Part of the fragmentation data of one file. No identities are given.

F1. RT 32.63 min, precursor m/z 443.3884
mz=95.0821; int=89
mz=121.0936; int=79
mz=133.0926; int=67
mz=135.1122; int=81
mz=161.1293; int=79
mz=175.1455; int=72
mz=189.1627; int=116
mz=191.1800; int=245
mz=201.1654; int=67
mz=203.1781; int=146
mz=215.1787; int=85
mz=217.1825; int=219
mz=235.1997; int=68
mz=407.3665; int=377
mz=408.3710; int=129
mz=425.3764; int=1000
mz=426.3829; int=335
mz=427.3827; int=67
